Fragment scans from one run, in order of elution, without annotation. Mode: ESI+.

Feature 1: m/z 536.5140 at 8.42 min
mz 67.0582 intensity 13; mz 160.0726 intensity 6; mz 185.1007 intensity 5; mz 252.2577 intensity 9; mz 252.2737 intensity 12; mz 253.2781 intensity 8; mz 264.2702 intensity 100; mz 265.2770 intensity 15; mz 266.2801 intensity 10; mz 282.2861 intensity 11; mz 283.2783 intensity 5; mz 284.2883 intensity 10; mz 290.2433 intensity 6; mz 470.2724 intensity 6; mz 506.4935 intensity 11; mz 519.4966 intensity 6; mz 522.5184 intensity 57; mz 536.5112 intensity 10

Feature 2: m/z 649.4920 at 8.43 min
mz 96.0871 intensity 9; mz 135.1184 intensity 10; mz 163.1471 intensity 8; mz 173.1327 intensity 10; mz 209.0979 intensity 10; mz 356.1458 intensity 10; mz 367.2740 intensity 18; mz 378.2136 intensity 13; mz 387.2347 intensity 8; mz 516.5396 intensity 8; mz 608.4216 intensity 100; mz 608.4553 intensity 9; mz 609.2404 intensity 9; mz 609.3416 intensity 11; mz 609.4216 intensity 36; mz 631.6248 intensity 9; mz 634.4539 intensity 14; mz 634.5963 intensity 10

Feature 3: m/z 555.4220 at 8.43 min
mz 145.0638 intensity 53; mz 209.1344 intensity 24; mz 210.1364 intensity 17; mz 249.1221 intensity 23; mz 251.1527 intensity 35; mz 264.2701 intensity 21; mz 277.1646 intensity 100; mz 278.1639 intensity 24; mz 279.1688 intensity 18; mz 281.1973 intensity 24; mz 283.2767 intensity 23; mz 300.2893 intensity 17; mz 475.3203 intensity 17; mz 520.4974 intensity 21; mz 521.5224 intensity 17; mz 537.3798 intensity 22; mz 538.5147 intensity 78; mz 539.5253 intensity 64

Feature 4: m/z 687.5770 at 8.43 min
mz 243.1758 intensity 8; mz 248.0868 intensity 5; mz 309.2677 intensity 9; mz 312.2968 intensity 7; mz 332.1873 intensity 5; mz 349.2284 intensity 8; mz 351.2502 intensity 100; mz 351.3835 intensity 18; mz 353.2296 intensity 14; mz 407.2755 intensity 34; mz 408.2818 intensity 24; mz 442.1990 intensity 6; mz 543.4143 intensity 7; mz 549.3569 intensity 7; mz 562.3603 intensity 7; mz 638.4994 intensity 6; mz 670.4729 intensity 29; mz 672.4629 intensity 7

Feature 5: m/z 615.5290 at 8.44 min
mz 81.0682 intensity 18; mz 159.1156 intensity 15; mz 209.0846 intensity 15; mz 243.2269 intensity 20; mz 259.1173 intensity 32; mz 277.2229 intensity 23; mz 278.2264 intensity 23; mz 279.2357 intensity 18; mz 293.2360 intensity 14; mz 309.1509 intensity 100; mz 311.1508 intensity 21; mz 339.2838 intensity 31; mz 341.1736 intensity 27; mz 377.3168 intensity 31; mz 429.3177 intensity 14; mz 515.8720 intensity 16; mz 596.4639 intensity 20; mz 599.5112 intensity 26

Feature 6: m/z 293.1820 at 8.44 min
mz 108.0834 intensity 34; mz 109.1030 intensity 36; mz 121.1012 intensity 37; mz 149.1387 intensity 65; mz 155.0842 intensity 35; mz 155.1046 intensity 57; mz 157.0972 intensity 34; mz 195.1132 intensity 100; mz 199.1482 intensity 36; mz 207.0838 intensity 55; mz 211.1440 intensity 33; mz 213.1553 intensity 44; mz 213.1689 intensity 65; mz 223.1482 intensity 95; mz 237.1692 intensity 91; mz 249.0470 intensity 32; mz 251.1757 intensity 40; mz 251.1855 intensity 53

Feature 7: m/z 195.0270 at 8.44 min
mz 54.0303 intensity 19; mz 110.0747 intensity 10; mz 138.0643 intensity 100; mz 138.0748 intensity 16; mz 139.0695 intensity 10; mz 142.0768 intensity 10; mz 153.0779 intensity 5; mz 155.0938 intensity 9; mz 157.1019 intensity 7; mz 164.0648 intensity 6; mz 165.0732 intensity 27; mz 169.0970 intensity 18; mz 179.0818 intensity 9; mz 180.0886 intensity 33; mz 180.1009 intensity 7; mz 181.0688 intensity 10; mz 182.1112 intensity 11; mz 193.0789 intensity 9

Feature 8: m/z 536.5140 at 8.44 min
mz 93.0700 intensity 7; mz 205.0892 intensity 5; mz 252.2700 intensity 18; mz 256.2576 intensity 8; mz 264.2674 intensity 97; mz 265.2692 intensity 12; mz 266.2867 intensity 7; mz 282.2788 intensity 18; mz 284.2940 intensity 12; mz 302.2991 intensity 4; mz 495.2614 intensity 6; mz 495.3466 intensity 6; mz 497.3792 intensity 4; mz 506.5041 intensity 9; mz 518.4934 intensity 8; mz 519.5035 intensity 4; mz 522.5246 intensity 100; mz 522.5630 intensity 8

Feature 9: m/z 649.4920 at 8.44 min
mz 69.0702 intensity 8; mz 93.0683 intensity 6; mz 131.0693 intensity 10; mz 169.0659 intensity 5; mz 269.1181 intensity 5; mz 322.2593 intensity 7; mz 324.1159 intensity 9; mz 367.2895 intensity 7; mz 377.3247 intensity 4; mz 547.4297 intensity 5; mz 606.4592 intensity 5; mz 608.4234 intensity 100; mz 609.4083 intensity 13; mz 609.4288 intensity 19; mz 610.4246 intensity 11; mz 621.3315 intensity 11; mz 632.4282 intensity 9; mz 632.5416 intensity 5

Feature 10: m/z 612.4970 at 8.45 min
mz 93.0707 intensity 70; mz 119.0880 intensity 41; mz 157.1002 intensity 54; mz 160.0822 intensity 46; mz 197.1052 intensity 46; mz 277.2137 intensity 53; mz 281.1165 intensity 93; mz 309.1478 intensity 100; mz 327.1539 intensity 38; mz 355.0748 intensity 65; mz 558.1831 intensity 56; mz 572.2966 intensity 57; mz 576.0757 intensity 46; mz 594.4612 intensity 37; mz 597.4156 intensity 75; mz 610.4050 intensity 53

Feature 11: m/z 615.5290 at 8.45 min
mz 137.1316 intensity 29; mz 140.1561 intensity 37; mz 236.1058 intensity 23; mz 237.0871 intensity 35; mz 259.2057 intensity 25; mz 261.2229 intensity 29; mz 272.1671 intensity 28; mz 281.1172 intensity 30; mz 283.0408 intensity 56; mz 283.2620 intensity 35; mz 309.1370 intensity 67; mz 309.1503 intensity 100; mz 310.1505 intensity 38; mz 310.3690 intensity 34; mz 377.3164 intensity 28; mz 576.4835 intensity 26; mz 576.5155 intensity 48; mz 599.4915 intensity 30

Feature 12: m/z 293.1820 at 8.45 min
mz 145.1048 intensity 25; mz 169.1001 intensity 34; mz 185.1305 intensity 14; mz 195.1187 intensity 13; mz 199.1486 intensity 61; mz 201.1663 intensity 16; mz 209.1292 intensity 36; mz 211.1414 intensity 25; mz 213.1609 intensity 15; mz 225.1580 intensity 44; mz 227.1774 intensity 26; mz 235.1041 intensity 23; mz 237.1445 intensity 13; mz 237.1614 intensity 34; mz 237.2277 intensity 13; mz 238.1755 intensity 17; mz 251.1795 intensity 100; mz 277.2192 intensity 15

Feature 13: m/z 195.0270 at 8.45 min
mz 69.0494 intensity 6; mz 115.9613 intensity 4; mz 122.0913 intensity 4; mz 138.0682 intensity 100; mz 139.0593 intensity 6; mz 152.0691 intensity 5; mz 153.0683 intensity 6; mz 155.0859 intensity 8; mz 163.0689 intensity 8; mz 165.0700 intensity 11; mz 167.0851 intensity 7; mz 169.0932 intensity 6; mz 169.1074 intensity 17; mz 179.0912 intensity 7; mz 180.0874 intensity 5; mz 181.1027 intensity 5; mz 182.1086 intensity 19; mz 183.1131 intensity 9

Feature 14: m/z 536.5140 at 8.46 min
mz 107.0874 intensity 8; mz 252.2675 intensity 6; mz 253.2642 intensity 4; mz 256.2645 intensity 6; mz 258.1153 intensity 4; mz 264.2694 intensity 100; mz 265.2714 intensity 8; mz 282.2772 intensity 14; mz 284.2868 intensity 4; mz 284.3009 intensity 6; mz 302.2990 intensity 6; mz 497.2746 intensity 8; mz 506.5104 intensity 4; mz 518.3986 intensity 4; mz 518.5090 intensity 5; mz 519.4874 intensity 5; mz 520.4938 intensity 6; mz 522.5223 intensity 84

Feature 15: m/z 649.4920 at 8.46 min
mz 130.0759 intensity 17; mz 155.1113 intensity 14; mz 255.1047 intensity 16; mz 256.0666 intensity 12; mz 305.1540 intensity 12; mz 337.2531 intensity 19; mz 339.2920 intensity 23; mz 351.3007 intensity 19; mz 352.2583 intensity 18; mz 353.3008 intensity 33; mz 553.3448 intensity 12; mz 576.4128 intensity 34; mz 608.3928 intensity 28; mz 608.4193 intensity 100; mz 610.4062 intensity 63; mz 611.4175 intensity 14; mz 617.5273 intensity 12; mz 633.4182 intensity 28

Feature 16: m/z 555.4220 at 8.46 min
mz 145.0596 intensity 43; mz 159.0826 intensity 11; mz 178.1163 intensity 11; mz 252.2757 intensity 12; mz 259.1418 intensity 9; mz 264.2673 intensity 16; mz 265.2586 intensity 12; mz 277.1583 intensity 9; mz 279.1685 intensity 11; mz 282.1938 intensity 9; mz 282.2773 intensity 70; mz 297.2192 intensity 11; mz 300.2850 intensity 45; mz 428.2773 intensity 12; mz 520.5023 intensity 13; mz 538.4866 intensity 34; mz 538.5164 intensity 100; mz 539.5253 intensity 45

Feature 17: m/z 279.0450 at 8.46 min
mz 145.0999 intensity 6; mz 155.0781 intensity 18; mz 159.1142 intensity 9; mz 161.1281 intensity 10; mz 163.1045 intensity 8; mz 197.0977 intensity 13; mz 199.1084 intensity 7; mz 199.1461 intensity 16; mz 201.0471 intensity 100; mz 207.1152 intensity 7; mz 223.1754 intensity 7; mz 224.1511 intensity 7; mz 232.1227 intensity 7; mz 235.0916 intensity 6; mz 236.1128 intensity 8; mz 251.1739 intensity 8; mz 264.1811 intensity 10; mz 265.2454 intensity 10

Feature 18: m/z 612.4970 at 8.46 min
mz 132.0970 intensity 43; mz 163.1448 intensity 24; mz 171.1251 intensity 22; mz 235.0817 intensity 28; mz 261.2227 intensity 30; mz 281.1190 intensity 55; mz 291.1352 intensity 66; mz 309.1233 intensity 38; mz 309.1559 intensity 100; mz 327.1552 intensity 25; mz 328.1698 intensity 39; mz 341.1689 intensity 37; mz 359.1984 intensity 26; mz 490.3336 intensity 24; mz 511.4419 intensity 41; mz 594.4415 intensity 27; mz 595.4922 intensity 29; mz 596.4615 intensity 24

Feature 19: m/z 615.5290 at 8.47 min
mz 175.1460 intensity 23; mz 179.1434 intensity 30; mz 183.1195 intensity 34; mz 221.0481 intensity 30; mz 226.0979 intensity 41; mz 268.1251 intensity 22; mz 277.2280 intensity 52; mz 281.1102 intensity 33; mz 309.1489 intensity 100; mz 310.1512 intensity 38; mz 327.1623 intensity 24; mz 339.2881 intensity 37; mz 340.2973 intensity 32; mz 341.1723 intensity 31; mz 359.1833 intensity 53; mz 399.3681 intensity 23; mz 425.3784 intensity 51; mz 466.3814 intensity 26

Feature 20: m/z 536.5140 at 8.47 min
mz 252.2545 intensity 4; mz 252.2689 intensity 7; mz 256.2650 intensity 18; mz 264.2700 intensity 46; mz 265.2732 intensity 7; mz 266.2843 intensity 8; mz 274.1489 intensity 4; mz 282.2821 intensity 12; mz 284.2903 intensity 14; mz 302.3061 intensity 3; mz 319.7974 intensity 3; mz 408.7817 intensity 3; mz 504.5141 intensity 3; mz 518.4949 intensity 9; mz 522.5240 intensity 100

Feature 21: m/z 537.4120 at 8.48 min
mz 256.2556 intensity 8; mz 256.2705 intensity 3; mz 264.2578 intensity 6; mz 264.2707 intensity 7; mz 265.2644 intensity 4; mz 266.2698 intensity 5; mz 266.2853 intensity 8; mz 284.2942 intensity 18; mz 504.5055 intensity 4; mz 522.5233 intensity 100; mz 523.5254 intensity 6

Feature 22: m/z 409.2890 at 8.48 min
mz 69.0726 intensity 100; mz 81.0664 intensity 28; mz 93.0698 intensity 41; mz 95.0941 intensity 58; mz 107.0900 intensity 46; mz 137.0508 intensity 24; mz 145.0665 intensity 26; mz 151.0724 intensity 41; mz 159.1180 intensity 31; mz 168.0976 intensity 24; mz 170.1063 intensity 26; mz 177.0947 intensity 40; mz 243.1423 intensity 47; mz 269.1546 intensity 29; mz 283.1682 intensity 24; mz 284.1768 intensity 34; mz 285.1877 intensity 29; mz 325.2211 intensity 38

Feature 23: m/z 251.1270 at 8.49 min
mz 143.0901 intensity 19; mz 157.0990 intensity 17; mz 171.1169 intensity 23; mz 181.1039 intensity 35; mz 183.1157 intensity 10; mz 184.1198 intensity 14; mz 185.1251 intensity 14; mz 195.1147 intensity 47; mz 196.1199 intensity 27; mz 197.1290 intensity 19; mz 199.1541 intensity 9; mz 205.0499 intensity 10; mz 209.1305 intensity 18; mz 211.1470 intensity 19; mz 226.1558 intensity 13; mz 235.1510 intensity 10; mz 237.1628 intensity 100; mz 238.1682 intensity 29

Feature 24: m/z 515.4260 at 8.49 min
mz 148.0750 intensity 4; mz 158.0594 intensity 3; mz 175.0865 intensity 87; mz 176.0703 intensity 100; mz 177.0753 intensity 9; mz 193.0968 intensity 69; mz 194.1018 intensity 9; mz 477.3276 intensity 12; mz 497.4036 intensity 16; mz 498.4055 intensity 4; mz 515.4211 intensity 97

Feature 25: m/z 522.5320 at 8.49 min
mz 212.0786 intensity 1; mz 229.0971 intensity 4; mz 242.1221 intensity 1; mz 256.2617 intensity 6; mz 257.2579 intensity 2; mz 266.2889 intensity 2; mz 284.2940 intensity 3; mz 285.2996 intensity 2; mz 350.1064 intensity 1; mz 399.2140 intensity 1; mz 481.2402 intensity 2; mz 482.3329 intensity 1; mz 482.5305 intensity 1; mz 483.3189 intensity 1; mz 483.3621 intensity 1; mz 504.5145 intensity 2; mz 505.4956 intensity 3; mz 522.5242 intensity 100

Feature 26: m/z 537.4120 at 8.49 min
mz 256.2649 intensity 8; mz 264.2666 intensity 8; mz 266.2863 intensity 8; mz 284.2922 intensity 8; mz 504.5093 intensity 7; mz 522.5251 intensity 100; mz 523.5072 intensity 4; mz 523.5350 intensity 4

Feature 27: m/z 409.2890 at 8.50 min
mz 69.0693 intensity 81; mz 107.0881 intensity 51; mz 121.1009 intensity 61; mz 123.1210 intensity 53; mz 138.0685 intensity 49; mz 157.0642 intensity 57; mz 171.0834 intensity 76; mz 171.1176 intensity 69; mz 173.1322 intensity 100; mz 177.0849 intensity 51; mz 183.1227 intensity 56; mz 223.1189 intensity 55; mz 250.1667 intensity 73; mz 283.1662 intensity 77; mz 327.2253 intensity 51; mz 381.3062 intensity 56; mz 395.3539 intensity 50; mz 395.3707 intensity 65

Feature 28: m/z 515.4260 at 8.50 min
mz 146.0614 intensity 4; mz 148.0366 intensity 4; mz 148.0745 intensity 8; mz 175.0872 intensity 91; mz 176.0708 intensity 100; mz 176.0941 intensity 6; mz 177.0764 intensity 5; mz 193.0969 intensity 70; mz 194.0998 intensity 6; mz 194.1116 intensity 5; mz 497.4061 intensity 18; mz 498.4165 intensity 8; mz 515.4211 intensity 75

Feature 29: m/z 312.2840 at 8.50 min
mz 83.0870 intensity 42; mz 97.0991 intensity 36; mz 120.0909 intensity 48; mz 147.1165 intensity 44; mz 148.0908 intensity 34; mz 149.0907 intensity 44; mz 156.1460 intensity 38; mz 179.0857 intensity 54; mz 188.1139 intensity 34; mz 207.0313 intensity 62; mz 211.0939 intensity 46; mz 214.0412 intensity 36; mz 227.1812 intensity 84; mz 230.0834 intensity 46; mz 236.1561 intensity 54; mz 270.1298 intensity 100; mz 271.1053 intensity 38; mz 297.2587 intensity 58

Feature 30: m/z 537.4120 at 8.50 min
mz 256.2579 intensity 10; mz 256.2701 intensity 4; mz 264.2641 intensity 4; mz 266.2842 intensity 8; mz 284.2977 intensity 18; mz 504.5099 intensity 5; mz 522.5242 intensity 100; mz 523.5322 intensity 3

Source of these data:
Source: Lecanicillium psalliotae
MS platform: Xevo TQ MS
Sample: strain: H35; medium: coffee
Title: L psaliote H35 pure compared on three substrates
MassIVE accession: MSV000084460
